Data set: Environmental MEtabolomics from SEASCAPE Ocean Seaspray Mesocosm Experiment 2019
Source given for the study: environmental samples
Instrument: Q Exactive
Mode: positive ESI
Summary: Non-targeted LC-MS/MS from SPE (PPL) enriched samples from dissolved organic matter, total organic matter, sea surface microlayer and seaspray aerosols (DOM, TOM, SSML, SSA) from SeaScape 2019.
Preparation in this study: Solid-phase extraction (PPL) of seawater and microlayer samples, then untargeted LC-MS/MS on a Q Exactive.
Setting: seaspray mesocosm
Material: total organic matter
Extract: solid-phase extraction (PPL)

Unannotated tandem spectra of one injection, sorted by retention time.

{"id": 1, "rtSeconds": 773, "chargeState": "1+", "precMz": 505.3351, "masses": [505.428,505.351,505.277,505.244], "heights": [309,10000,1087,578]}

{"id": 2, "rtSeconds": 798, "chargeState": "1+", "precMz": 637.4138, "masses": [231.138,184.074,149.024,122.071], "heights": [8338,10000,8481,8117]}

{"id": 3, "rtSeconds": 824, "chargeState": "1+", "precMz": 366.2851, "masses": [338.214], "heights": [10000]}

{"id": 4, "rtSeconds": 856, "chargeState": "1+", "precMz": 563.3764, "masses": [563.487,563.397,563.311,563.268], "heights": [380,10000,1343,627]}

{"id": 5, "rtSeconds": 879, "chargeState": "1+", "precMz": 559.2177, "masses": [473.145,430.121,429.119,386.096,385.092,359.077,342.069,341.066,281.102,261.112,255.087,218.090,217.086,199.076,194.053,193.050,189.055,175.039,150.027,149.024,133.029,69.070], "heights": [604,585,2206,784,3362,1381,727,3357,1276,800,1262,300,2261,2037,549,5527,566,508,787,10000,758,627]}

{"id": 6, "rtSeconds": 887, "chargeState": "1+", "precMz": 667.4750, "masses": [650.495,649.492,649.381,631.479,554.428,553.411,464.383,463.377,210.083,209.079,184.073,165.052], "heights": [2626,6496,1024,855,860,2180,2567,10000,554,5628,992,790]}

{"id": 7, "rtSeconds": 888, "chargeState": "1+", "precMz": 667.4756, "masses": [651.501,650.496,649.494,649.385,649.329,631.481,554.425,553.427,509.395,465.390,464.379,463.376,209.078,165.053], "heights": [827,3113,6899,1052,669,994,690,2213,754,534,3287,10000,7316,1005]}

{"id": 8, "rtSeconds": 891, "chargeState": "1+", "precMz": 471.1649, "masses": [471.165,427.140,385.092,360.079,359.077,342.069,341.066,261.112,255.087,218.090,217.086,199.076,194.053,193.050,189.054,175.039,150.027,149.024,69.070], "heights": [368,133,632,117,798,398,3044,748,107,248,2710,400,185,3025,155,128,506,10000,587]}

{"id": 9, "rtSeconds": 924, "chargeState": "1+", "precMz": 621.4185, "masses": [300.843,193.050,184.073,149.024], "heights": [6432,7662,9027,10000]}

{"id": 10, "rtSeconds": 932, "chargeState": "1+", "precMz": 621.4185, "masses": [616.360,184.074,149.024,104.107], "heights": [3219,10000,5357,3306]}

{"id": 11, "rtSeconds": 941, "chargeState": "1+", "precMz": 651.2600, "masses": [338.127,337.124,336.121,268.077], "heights": [6685,10000,6738,225]}

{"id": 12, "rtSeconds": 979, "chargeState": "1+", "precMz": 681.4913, "masses": [651.502,650.494,649.491,567.442,553.409,523.405,464.380,463.376,223.094,209.078,184.073,155.808], "heights": [1257,2295,3380,2275,3106,1243,3425,10000,2510,5724,2173,1232]}

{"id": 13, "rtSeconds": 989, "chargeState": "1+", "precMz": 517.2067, "masses": [419.172,293.139,253.107,240.056,217.084,207.065,189.054,185.132,184.074,171.116,167.033,149.023,145.100,119.085,107.085,104.106], "heights": [583,4225,3865,369,600,5130,1166,527,3170,473,569,10000,373,386,372,623]}

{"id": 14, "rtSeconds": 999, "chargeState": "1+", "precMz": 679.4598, "masses": [565.565,184.074,163.973,104.108], "heights": [6280,10000,5382,8849]}

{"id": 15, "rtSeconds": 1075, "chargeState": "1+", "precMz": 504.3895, "masses": [504.389,416.374,342.273,341.269,314.277,313.274,283.263,257.248,248.149,239.237,193.126,192.123,132.102,123.117,109.103,104.108,95.087,85.103,83.087,73.030,71.087,57.071], "heights": [10000,152,123,572,293,1405,141,137,424,109,157,1914,85,83,140,1219,179,152,92,79,149,84]}

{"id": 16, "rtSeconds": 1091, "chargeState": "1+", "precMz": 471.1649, "masses": [471.165,427.139,386.095,385.092,359.076,342.069,341.066,262.115,261.112,218.089,217.086,199.076,194.053,193.050,150.027,149.023,69.070], "heights": [471,111,116,627,618,441,2996,119,798,266,2634,500,220,3020,614,10000,556]}

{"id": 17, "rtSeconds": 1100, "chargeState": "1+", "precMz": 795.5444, "masses": [184.073,132.102,104.107], "heights": [3827,3159,10000]}

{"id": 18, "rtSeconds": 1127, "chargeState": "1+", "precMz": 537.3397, "masses": [537.340,465.228,287.146,199.094,184.073,171.063,127.037], "heights": [10000,69,67,83,100,72,56]}

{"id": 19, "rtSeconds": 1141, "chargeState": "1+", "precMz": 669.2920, "masses": [655.300,654.296,611.301,610.298,610.198,609.294,609.195,609.149,607.312,596.280,595.276,594.269,582.282,581.296,581.202,567.262,535.250,523.234,507.240,503.207,184.074,104.107], "heights": [259,555,842,4802,587,10000,1200,625,411,449,1037,364,1097,2710,246,277,500,760,323,319,451,578]}

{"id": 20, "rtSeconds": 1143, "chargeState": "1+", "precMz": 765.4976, "masses": [184.073,144.103,132.102,104.107], "heights": [5456,2051,3510,10000]}

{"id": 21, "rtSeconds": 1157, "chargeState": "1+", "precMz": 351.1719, "masses": [351.171,333.224,323.224,255.176,217.086,213.165,213.127,211.149,199.112,197.134,195.117,187.113,185.133,173.096,171.117,159.117,157.102,149.097,149.024,143.085,107.086,93.070], "heights": [10000,1771,2744,2548,1767,1842,1700,1689,2204,3376,2054,1677,2538,1617,4172,1707,2108,1956,2590,1934,2060,1858]}

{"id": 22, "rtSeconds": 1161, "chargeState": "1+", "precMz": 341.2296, "masses": [341.230,323.202,291.210,281.189,267.174,195.117,193.050,187.111,149.023,105.070,95.085], "heights": [10000,71,62,67,53,51,116,52,108,57,51]}

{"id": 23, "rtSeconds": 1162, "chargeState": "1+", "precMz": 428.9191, "masses": [428.920,392.943,390.945,343.188,318.992,284.025,263.027,261.031,250.020,249.032,248.023,247.015,235.015,234.007,212.005,211.012,210.008,209.001,197.000,181.005,144.919,142.922], "heights": [4619,1187,366,267,216,243,249,877,381,401,1559,299,298,162,2365,712,10000,286,177,233,444,336]}

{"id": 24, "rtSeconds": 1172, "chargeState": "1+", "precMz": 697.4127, "masses": [447.227,359.170,287.147,271.151,271.116,227.088,199.094,199.058,184.073,155.067,104.107], "heights": [4848,4605,2821,3565,3361,3128,4336,4621,10000,3520,7403]}

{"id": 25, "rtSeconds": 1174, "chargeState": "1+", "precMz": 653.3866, "masses": [541.279,403.193,375.169,331.141,315.144,287.149,271.152,243.121,243.085,227.127,227.089,216.098,216.061,199.095,199.058,185.080,184.074,183.100,183.063,155.068,155.032,111.042], "heights": [2309,5214,2463,3117,6196,3966,7543,3644,6677,4245,5509,2527,2472,3339,10000,2367,5235,2683,2811,4104,6672,2269]}

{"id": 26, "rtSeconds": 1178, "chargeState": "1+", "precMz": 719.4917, "masses": [677.473,474.387,184.073,144.102,104.107,100.112], "heights": [7020,4488,10000,4406,4946,4696]}

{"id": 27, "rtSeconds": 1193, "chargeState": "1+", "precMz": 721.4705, "masses": [711.448,640.155,632.513,377.010,184.073,104.107,100.112], "heights": [4717,4401,4671,4785,10000,9762,4726]}

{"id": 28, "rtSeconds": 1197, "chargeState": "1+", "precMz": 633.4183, "masses": [465.235,185.076,184.073], "heights": [5580,2819,10000]}

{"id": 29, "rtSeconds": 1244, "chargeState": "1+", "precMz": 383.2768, "masses": [383.277,365.283], "heights": [10000,60]}

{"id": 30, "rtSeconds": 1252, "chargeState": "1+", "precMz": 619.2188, "masses": [575.269,560.252,559.242,544.246,543.241,533.229,532.226,516.263,515.256,500.220,499.210,498.203,497.198,489.224,488.218,487.211,474.247,473.232,472.226,471.219,444.229,443.224], "heights": [1809,1124,1979,1385,2991,4377,5171,1753,2935,1096,3057,3997,2036,3047,5298,3442,1790,8042,10000,2218,1359,1473]}

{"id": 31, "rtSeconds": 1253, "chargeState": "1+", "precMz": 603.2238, "masses": [544.210,543.219,530.191,529.209,528.213,527.208,527.145,526.215,521.214,520.211,501.230,500.217,499.211,499.151,498.205,498.146,484.203,483.225,482.211,472.225,471.219,444.230], "heights": [597,623,682,1100,3347,6772,622,618,550,1023,718,3938,10000,730,7847,612,634,1058,873,655,729,560]}

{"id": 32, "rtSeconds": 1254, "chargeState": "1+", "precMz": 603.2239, "masses": [548.224,544.228,543.220,529.204,528.215,527.224,527.146,527.109,526.217,520.227,500.232,499.212,499.154,499.121,498.220,498.147,484.204,483.229,482.211,472.225,471.219,444.230], "heights": [522,569,646,1970,2046,8062,906,499,775,1249,2220,9277,876,497,10000,995,874,968,1168,656,882,678]}

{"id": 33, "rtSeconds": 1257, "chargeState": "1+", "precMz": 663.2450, "masses": [632.244,631.241,604.248,603.244,589.226,573.210,572.204,571.198,560.237,559.234,557.198,555.202,546.222,545.218,544.210,543.204,530.190,529.187,528.215,527.208,518.195,500.223], "heights": [2769,7642,3811,8232,2440,1433,5029,5264,2174,5840,2688,1235,2759,10000,5493,1292,1675,3640,1826,4187,1520,1227]}

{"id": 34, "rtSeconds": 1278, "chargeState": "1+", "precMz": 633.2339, "masses": [548.234,547.230,546.227,546.158,529.223,514.199,503.239,502.236,501.229,500.219,499.209,498.204,497.198,496.189,488.217,487.213,486.205,483.180,474.205,471.216,470.210,443.223], "heights": [685,4226,10000,746,845,1077,2195,6528,4788,1287,3152,9146,6538,587,1143,3271,1506,608,962,744,1271,1042]}

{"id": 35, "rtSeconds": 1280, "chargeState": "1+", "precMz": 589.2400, "masses": [546.260,545.253,544.242,530.228,529.221,528.211,514.238,513.227,512.216,511.213,502.234,501.225,489.227,488.216,486.239,485.231,484.223,483.215,482.207,458.245,457.236,456.228], "heights": [985,4508,2053,1168,5937,3020,1870,10000,5828,917,1850,1990,1309,1152,3248,8186,6218,3154,1133,981,2312,1429]}

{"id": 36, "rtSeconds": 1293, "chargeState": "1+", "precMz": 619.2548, "masses": [575.282,573.268,561.263,560.258,559.252,544.243,543.239,532.246,528.213,527.208,517.243,516.250,515.245,505.254,504.253,501.225,500.220,499.213,485.235,484.226,473.234,457.239], "heights": [1616,2014,4142,9908,10000,2118,4430,1652,4874,7333,2201,4111,4221,1521,3599,3443,7713,5684,2204,5012,1519,1888]}

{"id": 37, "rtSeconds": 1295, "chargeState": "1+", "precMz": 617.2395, "masses": [571.253,559.247,558.243,557.237,542.228,541.241,530.231,529.239,527.218,526.213,525.193,515.228,514.235,513.230,502.237,499.210,498.205,497.197,483.222,482.210,471.218,455.223], "heights": [2314,3126,10000,9776,1798,4484,1700,1527,1706,5384,8729,2372,4419,5194,3789,3592,8734,6201,1739,5653,2016,2263]}

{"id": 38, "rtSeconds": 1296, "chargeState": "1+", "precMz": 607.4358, "masses": [607.437,547.278,515.388,283.206,213.163,199.148,187.147,185.133,173.133,171.116,161.133,159.117,147.118,145.102,135.116,133.101,121.101,105.070,95.085,93.070,91.054,81.070], "heights": [10000,1659,1724,2109,1554,2505,1660,2006,1962,1683,1913,1880,1917,2386,1613,2693,2325,2097,2443,1755,1693,2546]}

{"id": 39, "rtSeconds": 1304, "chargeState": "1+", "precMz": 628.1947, "masses": [446.347,428.337,418.316,400.307,390.288,236.149,162.112,144.102], "heights": [6108,1804,4644,1694,489,10000,441,1311]}

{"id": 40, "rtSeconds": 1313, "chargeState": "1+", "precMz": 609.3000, "masses": [581.303,580.281,577.272,550.280,549.277,549.206,549.172,548.274,547.272,521.256,507.242,494.268,489.264,475.241,474.245,463.240,462.234,461.226,460.225,449.224,448.228,435.249], "heights": [370,177,405,386,10000,687,510,2095,488,176,217,208,211,441,168,919,1119,691,337,246,227,175]}

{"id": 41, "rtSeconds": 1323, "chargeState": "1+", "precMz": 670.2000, "masses": [611.208,610.205,610.107,595.178,582.190,555.175,524.146,523.135,523.070,522.131,521.146,508.126,496.152,496.092,496.061,495.164,495.114,494.158,494.109,460.410,237.153,236.150], "heights": [293,4375,458,447,531,471,1170,9385,599,4094,317,479,10000,524,493,591,315,312,410,413,284,946]}

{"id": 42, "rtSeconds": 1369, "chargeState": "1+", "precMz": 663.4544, "masses": [551.329,496.269,495.266,440.207,439.203,384.146,383.141,363.171,327.078,307.110,147.119], "heights": [564,518,10000,274,7603,109,2874,164,438,138,127]}

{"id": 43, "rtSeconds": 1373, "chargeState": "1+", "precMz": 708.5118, "masses": [677.266,635.254,551.339,498.378,495.267,480.371,474.376,473.373,472.363,470.356,454.353,446.347,444.337,439.210,428.339,262.252,237.152,236.149,218.137,200.127,162.112,144.102], "heights": [315,228,219,1304,1129,476,544,255,4785,425,1647,1869,306,434,657,412,258,10000,232,273,562,1490]}

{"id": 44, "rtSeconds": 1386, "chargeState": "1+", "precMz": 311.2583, "masses": [311.260,219.211,163.148,149.133,137.133,135.117,123.117,121.101,111.117,109.101,107.085,97.101,97.065,95.085,93.070,83.085,81.070,79.054,69.070,67.054,57.034,55.054], "heights": [9614,1851,1844,3689,1979,6489,2317,7861,2296,4270,3308,8740,1912,10000,3313,9902,7837,1952,8071,3423,1741,1798]}

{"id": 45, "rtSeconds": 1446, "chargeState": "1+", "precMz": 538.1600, "masses": [417.034,361.026,359.028,346.974,345.977,344.976,301.060,300.062,299.062,283.052,281.050,241.091,239.095,227.041,225.043,223.064,169.052,168.056,167.056,151.041,149.045,91.057], "heights": [589,1367,414,3499,827,1053,10000,3899,8726,528,631,630,1102,392,635,598,1752,897,5581,478,1915,3066]}

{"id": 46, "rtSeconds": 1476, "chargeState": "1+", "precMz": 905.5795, "masses": [627.305,627.201,627.153,626.296,626.195,609.281,595.276,568.282,567.277,567.189,566.268,553.259,535.250,526.271,507.237,494.243,493.221,426.819,426.241,344.848,289.254,62.082], "heights": [7812,925,500,2515,295,142,1467,264,10000,934,233,309,256,233,667,363,915,132,141,165,146,135]}

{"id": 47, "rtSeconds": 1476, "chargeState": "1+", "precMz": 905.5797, "masses": [628.310,627.306,627.201,626.299,626.195,599.306,596.280,595.277,568.268,567.279,567.190,567.152,566.268,553.262,535.251,526.273,525.262,507.238,495.250,494.244,493.237,464.232], "heights": [455,8643,1118,2966,407,207,255,1476,605,10000,844,610,243,399,345,317,234,542,291,457,1187,244]}

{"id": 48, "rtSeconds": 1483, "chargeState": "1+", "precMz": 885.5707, "masses": [607.275,607.179,606.268,579.260,579.191,574.240,549.609,547.234,547.166,547.129,546.242,545.234,533.233,519.240,506.240,475.223,474.214,473.194,195.003,83.085], "heights": [2881,321,1093,1584,152,159,144,10000,768,557,228,140,312,1073,134,331,230,623,101,141]}

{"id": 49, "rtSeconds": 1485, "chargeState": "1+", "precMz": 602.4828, "masses": [602.476,363.269,362.267,349.255,348.251], "heights": [7021,240,1514,1914,10000]}

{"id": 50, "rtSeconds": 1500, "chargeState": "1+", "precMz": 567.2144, "masses": [487.175,445.006,375.031,364.006,359.214,357.019,341.203,324.008,305.998,303.184,300.990,285.175,282.979,264.969,246.957,240.968,205.968,201.007,162.991,161.012,134.996,54.017], "heights": [764,1172,1687,751,2080,1188,1107,1506,1479,6963,10000,807,9951,4768,739,1080,629,2256,1219,2157,1082,684]}

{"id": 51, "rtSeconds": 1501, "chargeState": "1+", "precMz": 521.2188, "masses": [501.530,488.218,465.192,447.182,429.169,391.155,334.208,329.201,311.190,293.180,251.995,246.989,243.757,240.021,228.979,210.968,195.968,190.963,172.952,126.858,105.138,90.079], "heights": [262,440,1455,10000,1300,1157,461,1741,3472,754,305,3574,352,287,4480,990,646,2737,2290,282,289,338]}
